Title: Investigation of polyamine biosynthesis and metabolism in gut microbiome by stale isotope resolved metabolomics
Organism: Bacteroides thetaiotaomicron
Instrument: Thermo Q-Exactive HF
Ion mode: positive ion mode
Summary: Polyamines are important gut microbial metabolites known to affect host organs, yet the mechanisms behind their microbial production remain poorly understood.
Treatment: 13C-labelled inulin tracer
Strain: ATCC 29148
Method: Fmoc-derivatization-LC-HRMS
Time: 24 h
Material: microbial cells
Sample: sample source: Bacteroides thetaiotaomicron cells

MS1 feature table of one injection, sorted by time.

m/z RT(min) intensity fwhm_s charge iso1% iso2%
239.237 14.81 1.8e6 7 1 24 -
341.268 14.81 1.1e6 11 - - -
563.465 14.82 8.2e5 13 - - -
395.220 14.83 3.7e6 19 1 22 -
455.334 14.83 2.6e6 10 1 26 -
335.314 14.83 1.8e6 26 - - -
140.068 14.83 1.3e6 15 - - -
495.358 14.83 1.0e6 14 - - -
190.109 14.83 8.5e5 24 - - -
123.079 14.86 4.5e6 5 - - -
81.045 14.86 2.8e6 3 - - -
85.040 14.86 1.6e6 8 - - -
394.223 14.86 8.1e5 16 - - -
708.510 14.87 2.7e6 25 - - -
666.463 14.87 1.5e6 24 1 17 -
397.215 14.87 1.3e6 19 - - -
682.486 14.87 7.7e5 16 - - -
476.329 14.88 3.0e6 16 - - -
393.220 14.89 2.4e6 20 - - -
561.317 14.89 2.0e6 16 - - -
562.320 14.89 1.5e6 16 - - -
341.316 14.90 1.4e6 13 - - -
178.078 14.91 1.3e6 24 - - -
680.480 14.92 5.7e6 21 1 52 -
344.279 14.92 4.6e6 17 1 26 26
560.314 14.92 4.3e6 16 - - -
546.346 14.92 2.8e6 15 1 33 19
326.269 14.92 1.7e6 17 1 24 -
709.515 14.92 1.2e6 26 - - -
282.279 14.93 3.9e6 19 - - -
477.332 14.93 1.1e6 13 - - -
111.021 14.94 4.0e6 7 - - -
118.087 14.94 3.7e6 14 1 8 7
112.087 14.94 2.7e6 10 - - -
747.522 14.94 2.5e6 9 1 48 -
502.344 14.94 2.4e6 8 1 35 41
720.511 14.94 1.3e6 8 - - -
155.129 14.94 1.0e6 10 - - -
114.103 14.94 8.5e5 10 - - -
192.124 14.94 7.9e5 10 - - -
98.512 14.95 3.4e6 5 - - -
523.472 14.95 2.6e6 25 1 40 -
99.513 14.95 2.0e6 10 - - -
422.303 14.95 1.8e6 12 1 28 13
299.258 14.95 1.8e6 25 1 18 -
585.215 14.95 1.2e6 36 1 40 -
404.316 14.95 1.1e6 10 - - -
304.303 14.96 1.8e6 17 - - -
180.089 14.96 1.7e6 21 - - -
555.226 14.96 1.2e6 21 - - -
569.241 14.97 3.7e6 33 1 36 -
283.282 14.97 9.6e5 19 - - -
270.279 14.97 8.2e5 21 - - -
731.491 14.97 7.7e5 26 - - -
368.389 15.02 4.2e6 32 1 28 5
704.567 15.02 3.5e6 15 1 47 24
542.514 15.02 1.2e6 15 - - -
122.071 15.03 2.5e6 10 - - -
763.517 15.03 1.2e6 18 1 54 -
793.528 15.03 8.5e5 12 1 67 -
494.363 15.06 1.1e6 17 - - -
533.243 15.08 4.3e6 26 1 36 -
110.020 15.10 2.1e6 17 - - -
81.045 15.10 1.9e6 4 - - -
122.071 15.10 1.7e6 8 - - -
83.061 15.11 8.0e6 4 - - -
85.077 15.11 7.6e6 13 - - -
85.040 15.11 1.0e6 12 - - -
111.021 15.16 4.9e6 3 - - -
99.513 15.19 2.3e6 14 - - -
283.263 15.20 9.2e5 14 1 24 -
98.512 15.21 4.3e6 17 - - -
111.021 15.22 4.7e6 4 - - -
423.337 15.24 1.3e6 14 1 35 -
83.061 15.25 7.1e6 4 - - -
122.071 15.27 2.0e6 4 - - -
98.512 15.28 4.4e6 7 - - -
97.076 15.31 3.4e6 10 - - -
122.071 15.32 2.4e6 2 - - -
518.369 15.32 1.6e6 12 1 33 7
81.045 15.33 2.0e6 5 - - -
523.325 15.33 1.2e6 12 1 30 -
110.020 15.35 2.7e6 12 - - -
111.021 15.36 6.0e6 4 - - -
87.092 15.36 2.7e6 6 - - -
122.072 15.36 2.5e6 2 - - -
99.092 15.36 1.0e6 6 - - -
85.077 15.42 8.0e6 3 - - -
111.092 15.43 3.2e6 3 - - -
341.305 15.43 3.0e6 13 1 25 -
111.021 15.44 7.5e6 6 - - -
359.316 15.44 3.9e6 12 - - -
123.079 15.45 6.9e6 4 1 7 2
360.319 15.47 9.6e5 12 1 12 -
110.072 15.49 5.8e6 13 - - -
111.092 15.49 3.8e6 2 - - -
126.103 15.49 3.5e6 7 - - -
122.071 15.49 3.1e6 4 - - -
112.018 15.50 2.7e6 26 - - -
87.092 15.50 2.4e6 4 - - -
